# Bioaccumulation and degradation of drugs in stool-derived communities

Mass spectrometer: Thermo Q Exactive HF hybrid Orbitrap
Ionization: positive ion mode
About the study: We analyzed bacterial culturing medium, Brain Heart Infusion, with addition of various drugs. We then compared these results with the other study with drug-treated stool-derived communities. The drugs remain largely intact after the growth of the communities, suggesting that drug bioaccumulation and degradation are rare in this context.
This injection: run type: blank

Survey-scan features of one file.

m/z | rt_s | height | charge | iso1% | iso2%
132.108 | 136 | 1.0e5 | - | - | -
330.916 | 136 | 9.9e4 | - | - | -
277.860 | 136 | 6.3e4 | - | - | -
196.152 | 136 | 5.7e4 | - | - | -
132.092 | 136 | 4.4e4 | - | - | -
137.000 | 136 | 3.8e4 | - | - | -
156.066 | 136 | 3.0e4 | - | - | -
328.916 | 137 | 4.9e5 | - | - | -
287.889 | 137 | 2.5e5 | - | - | -
345.848 | 137 | 9.0e4 | - | - | -
145.108 | 137 | 4.3e4 | - | - | -
151.062 | 137 | 4.3e4 | - | - | -
215.139 | 137 | 4.2e4 | - | - | -
142.959 | 137 | 3.7e4 | - | - | -
100.076 | 137 | 9.0e5 | - | - | -
170.097 | 137 | 7.7e4 | - | - | -
324.004 | 137 | 6.2e4 | - | - | -
208.128 | 137 | 5.2e4 | - | - | -
98.594 | 137 | 5.1e4 | - | - | -
152.071 | 137 | 5.1e4 | - | - | -
185.165 | 137 | 4.4e4 | - | - | -
142.997 | 137 | 4.0e4 | - | - | -
236.073 | 137 | 3.8e4 | - | - | -
191.090 | 138 | 8.9e5 | - | - | -
300.025 | 138 | 5.8e5 | 1 | 12 | 29
451.005 | 138 | 2.8e5 | - | - | -
332.036 | 138 | 2.7e5 | - | - | -
305.075 | 138 | 2.1e5 | - | - | -
509.146 | 138 | 1.9e5 | - | - | -
135.097 | 138 | 1.8e5 | - | - | -
150.085 | 138 | 1.6e5 | - | - | -
205.097 | 138 | 1.6e5 | - | - | -
322.006 | 138 | 1.5e5 | - | - | -
254.093 | 138 | 1.4e5 | - | - | -
309.047 | 138 | 1.2e5 | - | - | -
362.025 | 138 | 1.1e5 | - | - | -
211.126 | 138 | 1.0e5 | - | - | -
214.106 | 138 | 1.0e5 | - | - | -
196.184 | 138 | 6.6e4 | - | - | -
188.071 | 138 | 6.6e4 | - | - | -
163.117 | 138 | 6.4e4 | - | - | -
299.019 | 138 | 6.2e4 | - | - | -
327.044 | 138 | 5.3e4 | - | - | -
184.133 | 138 | 5.0e4 | - | - | -
388.343 | 138 | 3.9e4 | - | - | -
145.097 | 138 | 3.7e4 | - | - | -
121.069 | 138 | 3.6e4 | - | - | -
163.095 | 138 | 3.1e4 | - | - | -
248.085 | 138 | 1.0e5 | - | - | -
440.976 | 138 | 8.1e4 | - | - | -
308.058 | 138 | 4.9e4 | - | - | -
270.066 | 138 | 4.4e4 | - | - | -
152.128 | 138 | 4.1e4 | - | - | -
245.096 | 138 | 3.7e4 | - | - | -
188.979 | 138 | 3.4e4 | - | - | -
129.139 | 138 | 2.5e5 | - | - | -
214.101 | 138 | 1.7e5 | - | - | -
112.112 | 138 | 1.3e5 | - | - | -
77.040 | 138 | 1.2e5 | - | - | -
161.117 | 138 | 3.8e4 | - | - | -
442.975 | 138 | 3.6e4 | - | - | -
149.117 | 138 | 3.3e4 | - | - | -
169.105 | 139 | 2.5e5 | - | - | -
213.118 | 139 | 2.0e5 | - | - | -
147.163 | 139 | 4.1e4 | - | - | -
175.087 | 139 | 4.0e4 | - | - | -
244.191 | 139 | 3.9e4 | - | - | -
355.876 | 139 | 1.3e5 | - | - | -
75.056 | 139 | 6.1e4 | - | - | -
302.916 | 139 | 5.7e4 | - | - | -
79.990 | 139 | 4.9e4 | - | - | -
295.871 | 139 | 4.6e4 | - | - | -
289.889 | 139 | 3.7e4 | - | - | -
89.108 | 140 | 1.4e5 | - | - | -
132.108 | 140 | 1.1e5 | - | - | -
213.208 | 140 | 9.5e4 | - | - | -
196.097 | 140 | 7.4e4 | - | - | -
232.027 | 140 | 6.2e4 | - | - | -
147.636 | 140 | 4.6e4 | - | - | -
167.154 | 140 | 4.6e4 | - | - | -
380.235 | 140 | 4.1e4 | - | - | -
88.051 | 140 | 4.0e4 | - | - | -
145.122 | 140 | 3.6e4 | - | - | -
214.102 | 140 | 1.8e5 | - | - | -
226.155 | 140 | 1.1e5 | - | - | -
174.957 | 140 | 6.4e4 | - | - | -
97.065 | 140 | 4.2e4 | - | - | -
96.922 | 140 | 4.0e4 | - | - | -
159.113 | 140 | 3.5e4 | - | - | -
171.960 | 140 | 5.0e4 | - | - | -
225.205 | 140 | 4.8e4 | - | - | -
206.067 | 140 | 4.5e4 | - | - | -
335.819 | 140 | 4.0e4 | - | - | -
229.118 | 140 | 3.5e4 | - | - | -
181.097 | 140 | 3.5e4 | - | - | -
146.118 | 140 | 2.8e4 | - | - | -
390.704 | 141 | 2.2e5 | 2 | 45 | -
243.060 | 141 | 1.3e5 | - | - | -
329.096 | 141 | 4.9e4 | - | - | -
165.137 | 141 | 4.5e4 | - | - | -
